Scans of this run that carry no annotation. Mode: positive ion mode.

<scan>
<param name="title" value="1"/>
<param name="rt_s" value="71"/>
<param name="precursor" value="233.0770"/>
<MZ>98.9876 118.0433 127.1145 149.0290 163.0238 193.0789 197.0745 199.0154 208.7558 215.0187 216.0634 219.0155 227.9638 233.0783</MZ>
<I>9.9 10.2 6.2 5.4 4.8 9.1 6.2 9.9 4.5 6.8 6.2 5.7 6.8 100.0</I>
</scan>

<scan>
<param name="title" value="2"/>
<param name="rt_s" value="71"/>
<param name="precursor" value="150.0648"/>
<MZ>88.0112 95.0503 105.0338 106.0388 122.0176 126.9221 146.0296</MZ>
<I>12.7 18.2 100.0 45.4 14.5 14.5 14.5</I>
</scan>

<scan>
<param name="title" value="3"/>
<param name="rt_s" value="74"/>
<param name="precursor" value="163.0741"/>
<MZ>98.9888 105.0331 117.9875 121.9692 138.9952 139.0514 140.0504 145.0828 146.0433 163.0749</MZ>
<I>8.0 36.8 8.6 6.9 7.2 14.7 9.5 5.5 4.6 100.0</I>
</scan>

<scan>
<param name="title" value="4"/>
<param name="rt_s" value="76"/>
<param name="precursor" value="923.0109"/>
<MZ>175.9884 229.9206 247.9342 267.9996 319.9321 321.9312 433.9403 453.9510 454.9322 543.9615 565.9579 655.9642 677.9771 678.9764 789.9936 790.9780 791.0027 923.0144</MZ>
<I>9.2 7.5 19.7 7.9 7.1 13.1 9.4 7.1 6.4 5.7 15.1 6.1 39.6 10.2 50.1 6.5 6.3 100.0</I>
</scan>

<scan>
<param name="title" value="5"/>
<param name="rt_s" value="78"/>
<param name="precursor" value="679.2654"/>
<MZ>163.0756 181.0823 203.0181 337.1074 338.1067 339.1084 365.0779 365.1364 366.1437 367.1398 369.1206 437.5324 440.9976 486.1078 581.6010 600.8149 604.1663 615.3376</MZ>
<I>5.5 5.3 4.7 42.5 7.8 4.7 3.9 100.0 24.0 4.1 4.4 5.2 5.0 6.5 4.1 4.1 4.4 3.7</I>
</scan>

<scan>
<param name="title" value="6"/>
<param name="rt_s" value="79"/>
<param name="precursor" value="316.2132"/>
<MZ>87.0435 99.0440 105.0342 113.0350 144.0671 149.0598 150.0270 150.0635 154.9442 207.0727 216.1262 223.0253 251.9353 263.1578 274.9767 292.0633 302.9792 316.2095</MZ>
<I>1.1 1.2 10.6 1.2 1.1 100.0 1.2 18.2 1.3 1.2 5.1 1.2 1.5 1.3 1.3 1.7 1.9 3.7</I>
</scan>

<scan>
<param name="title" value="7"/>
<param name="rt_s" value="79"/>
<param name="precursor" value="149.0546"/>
<MZ>97.0080 97.9901 105.0321 124.0170 125.0396 131.0677 134.9979 135.1042 142.9992</MZ>
<I>25.6 33.3 100.0 17.0 18.6 23.2 14.7 29.5 18.6</I>
</scan>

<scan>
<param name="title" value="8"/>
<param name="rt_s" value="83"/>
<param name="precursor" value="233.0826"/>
<MZ>105.0336 132.1021 153.8653 163.0716 174.0565 192.9610 196.9880 209.0637 210.0609 212.9474 213.0417 218.0629 226.9810 231.0566 233.0801</MZ>
<I>15.7 4.0 8.3 3.3 4.3 3.6 3.1 6.4 4.0 3.8 4.0 11.1 3.5 2.8 100.0</I>
</scan>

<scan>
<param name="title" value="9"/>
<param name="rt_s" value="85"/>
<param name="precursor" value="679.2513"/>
<MZ>76.8911 197.0071 245.0858 255.9705 337.1023 338.1076 339.1366 353.0791 364.4132 365.1356 366.1405 370.9284 457.8547 473.8992 486.6926 496.9833 605.0195 647.8953</MZ>
<I>4.8 3.6 4.1 3.3 55.7 18.3 4.2 5.0 5.1 100.0 31.1 4.4 5.1 3.9 6.0 6.8 3.6 5.0</I>
</scan>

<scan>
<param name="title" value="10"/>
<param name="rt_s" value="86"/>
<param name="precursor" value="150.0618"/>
<MZ>80.9920 99.0025 105.0336 106.0104 131.9981 135.1025 150.0626</MZ>
<I>6.8 8.6 100.0 7.9 17.9 16.1 53.1</I>
</scan>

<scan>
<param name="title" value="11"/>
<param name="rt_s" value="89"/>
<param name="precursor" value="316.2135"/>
<MZ>105.0329 123.0424 149.0599 150.0617 151.0667 160.9856 176.0957 183.1013 184.9415 216.1185 217.1290 261.0604 308.1620 316.2144</MZ>
<I>12.0 1.1 100.0 10.2 2.6 1.2 1.8 1.1 1.1 6.0 1.8 1.5 1.5 11.7</I>
</scan>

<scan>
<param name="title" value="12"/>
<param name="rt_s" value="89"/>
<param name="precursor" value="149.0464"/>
<MZ>95.0858 105.0346 122.0176 126.0441 132.0042 134.0927 135.0417 137.0135 139.0781</MZ>
<I>12.2 100.0 10.5 17.5 14.4 15.3 10.5 9.2 10.9</I>
</scan>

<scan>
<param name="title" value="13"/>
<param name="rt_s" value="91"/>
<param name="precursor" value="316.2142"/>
<MZ>105.0317 106.0353 123.0555 149.0153 149.0601 150.0627 156.1371 159.0625 163.0791 175.1221 176.0894 193.0330 216.1248 217.1235 261.1054 263.0456 279.0538 316.2102</MZ>
<I>7.0 1.1 1.3 1.3 100.0 10.0 1.0 3.0 1.3 1.3 3.4 1.0 5.5 3.6 1.0 1.1 1.1 16.5</I>
</scan>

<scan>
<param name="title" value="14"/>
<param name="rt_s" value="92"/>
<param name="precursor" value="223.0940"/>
<MZ>84.0742 105.0362 181.0882 195.2404 202.0242 211.0678 213.9691 215.0179 223.0917</MZ>
<I>5.1 4.2 5.9 5.9 5.7 3.6 5.1 3.0 100.0</I>
</scan>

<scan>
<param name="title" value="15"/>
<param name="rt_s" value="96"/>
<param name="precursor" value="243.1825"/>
<MZ>102.0925 104.0713 105.0343 124.1207 129.0942 139.0686 163.0719 210.0437 224.1748 238.0104 238.9121 243.1831</MZ>
<I>6.4 6.4 6.2 5.6 8.3 7.2 8.0 7.0 5.4 5.1 5.6 100.0</I>
</scan>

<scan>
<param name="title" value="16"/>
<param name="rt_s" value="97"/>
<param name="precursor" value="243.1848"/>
<MZ>98.0950 102.0944 105.0309 123.1136 129.0654 150.0387 164.0769 174.0403 181.1018 189.0114 198.0218 199.9956 202.9679 205.0500 207.1040 218.9639 220.0647 243.1821</MZ>
<I>6.7 30.4 8.0 9.0 7.7 8.7 13.4 10.4 8.7 8.0 7.4 10.4 10.7 6.7 9.0 14.4 10.4 100.0</I>
</scan>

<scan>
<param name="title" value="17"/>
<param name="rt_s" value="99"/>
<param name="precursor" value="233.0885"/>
<MZ>94.9749 105.0338 106.0372 111.0762 139.0371 167.9501 179.1072 186.1030 187.1126 197.0110 209.0592 210.1145 211.0615 215.1860 216.0322 231.0019</MZ>
<I>24.6 100.0 27.7 41.5 49.2 30.8 35.4 29.2 29.2 56.9 43.1 56.9 44.6 27.7 24.6 55.4</I>
</scan>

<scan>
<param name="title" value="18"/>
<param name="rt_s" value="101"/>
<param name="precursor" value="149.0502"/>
<MZ>77.0407 105.0336 106.0343 121.0317 125.0356 135.1056</MZ>
<I>25.7 100.0 34.7 12.5 16.0 75.7</I>
</scan>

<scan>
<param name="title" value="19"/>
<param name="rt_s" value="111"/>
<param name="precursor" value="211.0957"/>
<MZ>95.0833 105.0296 130.0939 130.9547 135.0814 139.0833 142.0529 149.0593 154.0226 155.0690 160.9851 165.1139 177.1331 189.0123 195.0988 201.1309 203.8828 211.0934</MZ>
<I>8.6 21.2 7.9 11.0 9.6 11.3 9.9 100.0 6.2 13.7 6.5 7.9 9.6 7.5 6.5 7.2 11.0 64.4</I>
</scan>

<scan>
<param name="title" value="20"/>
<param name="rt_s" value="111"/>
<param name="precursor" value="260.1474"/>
<MZ>93.0709 100.0403 118.0476 146.0443 146.0698 163.0726 167.0758 186.9854 187.9711 198.0175 202.9358 212.9144 214.1406 230.9913 242.1069 243.0690 249.0507 260.1473</MZ>
<I>3.0 9.7 10.6 100.0 5.9 3.7 8.8 3.8 3.4 4.3 3.0 3.7 18.6 3.7 3.5 3.9 7.1 19.4</I>
</scan>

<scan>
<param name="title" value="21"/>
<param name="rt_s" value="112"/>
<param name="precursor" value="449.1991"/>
<MZ>137.0649 145.0531 168.0476 181.1020 256.0359 265.8906 279.0296 320.8757 329.0449 337.1043 359.1337 359.2338 367.0093 377.1331 378.9171 407.0175 433.1823 449.1993</MZ>
<I>6.8 6.1 8.9 7.4 6.6 6.6 6.3 6.3 6.8 8.5 8.2 8.5 5.9 12.7 6.6 5.7 5.7 100.0</I>
</scan>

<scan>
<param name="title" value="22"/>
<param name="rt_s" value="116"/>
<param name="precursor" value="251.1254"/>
<MZ>77.0396 88.0474 123.1155 145.0329 149.0629 172.1121 180.0634 183.0545 190.1209 191.1249 192.1286 206.1184 213.1650 215.0279 221.0670 226.9905 248.0587 251.1270</MZ>
<I>3.2 3.3 3.2 3.9 2.3 6.2 2.8 2.8 14.1 5.9 4.5 7.3 4.5 4.1 3.7 2.7 3.4 100.0</I>
</scan>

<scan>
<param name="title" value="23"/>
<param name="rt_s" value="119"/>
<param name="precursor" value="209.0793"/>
<MZ>95.0506 123.0814 139.0158 147.0771 149.0638 150.0549 150.0922 151.1216 164.1467 177.8024 184.9892 185.0144 185.0411 187.0476 192.1288 201.0416 209.0799</MZ>
<I>10.5 13.2 7.8 5.4 26.7 4.4 5.6 4.4 6.9 7.8 4.9 7.4 6.9 5.4 5.4 3.9 100.0</I>
</scan>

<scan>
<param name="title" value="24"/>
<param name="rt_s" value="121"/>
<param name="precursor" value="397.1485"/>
<MZ>145.9493 149.0601 169.0849 183.0490 186.0618 187.1235 209.0881 219.1027 235.1022 245.0704 267.0525 269.9415 274.1123 332.0339 337.1220 341.2337 375.8609 397.1480</MZ>
<I>10.9 7.5 7.5 8.0 9.5 7.7 8.6 7.2 9.2 8.6 10.3 8.3 10.9 9.7 25.2 9.2 8.3 100.0</I>
</scan>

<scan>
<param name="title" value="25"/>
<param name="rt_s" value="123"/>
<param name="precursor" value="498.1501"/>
<MZ>87.0426 133.0500 153.0585 170.0567 182.0572 185.0797 186.0851 194.0577 197.0795 209.0815 227.0929 259.0669 268.0723 281.0964 299.1108 317.0881 317.1245 498.1513</MZ>
<I>6.5 6.7 13.0 15.8 6.7 100.0 16.6 7.4 12.6 20.3 25.6 6.6 6.0 8.6 21.8 6.1 14.4 63.1</I>
</scan>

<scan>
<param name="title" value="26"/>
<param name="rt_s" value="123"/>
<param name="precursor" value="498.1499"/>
<MZ>115.0389 153.0539 154.0622 170.0587 185.0801 186.0836 194.0582 209.0827 211.0530 219.1027 251.1256 259.0843 268.0667 317.0915 337.1097 403.0950 483.1915 498.1538</MZ>
<I>6.6 7.1 7.5 8.9 100.0 13.5 8.4 7.7 6.6 7.7 7.7 7.4 8.0 6.3 12.2 7.4 6.3 44.7</I>
</scan>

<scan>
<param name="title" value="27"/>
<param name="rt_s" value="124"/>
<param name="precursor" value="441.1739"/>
<MZ>146.0515 149.0622 175.1164 185.0444 188.1177 203.0611 209.1100 245.1030 248.0827 271.1656 304.9170 311.1301 334.1122 369.0936 403.1335 420.3787 427.1842 441.1717</MZ>
<I>6.8 14.7 6.1 6.5 4.7 4.8 4.7 7.0 4.8 4.5 5.6 6.6 5.0 5.4 4.5 5.0 4.7 100.0</I>
</scan>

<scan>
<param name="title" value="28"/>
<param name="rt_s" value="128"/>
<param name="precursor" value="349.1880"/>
<MZ>99.0445 105.0341 154.0591 159.0698 171.0281 172.0753 172.1329 185.0807 202.0741 210.0867 241.1433 257.1610 272.1990 301.3140 303.0997 307.0536 331.1370 332.1667</MZ>
<I>50.0 48.0 50.0 48.0 54.0 54.0 56.0 100.0 50.0 62.0 52.0 60.0 50.0 60.0 66.0 50.0 52.0 56.0</I>
</scan>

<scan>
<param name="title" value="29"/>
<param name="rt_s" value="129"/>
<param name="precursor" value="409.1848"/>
<MZ>98.0946 118.0669 154.0519 185.0600 189.0133 189.0495 189.0673 197.1454 248.1248 264.9947 308.0736 311.0785 350.1140 359.2379 379.1344 392.1966 402.1581 407.2000</MZ>
<I>60.4 52.8 69.8 52.8 62.2 52.8 54.7 56.6 69.8 54.7 69.8 52.8 52.8 58.5 54.7 69.8 54.7 100.0</I>
</scan>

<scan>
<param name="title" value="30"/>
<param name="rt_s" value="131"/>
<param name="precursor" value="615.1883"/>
<MZ>160.9878 197.0102 263.0213 276.1357 299.0936 299.1378 301.0721 302.0740 329.0659 337.1047 337.2005 338.1069 338.1651 339.1146 385.1405 417.0862 469.1194 555.1552</MZ>
<I>1.4 2.1 1.4 1.4 1.4 1.5 13.9 1.7 2.1 100.0 1.6 16.6 2.8 2.1 1.8 1.5 2.1 2.0</I>
</scan>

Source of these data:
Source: Homo sapiens
MS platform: maXis
Sample: material: feces
Dataset: Danone fermentation study
Keywords: fecal, fermentation, fermented foods
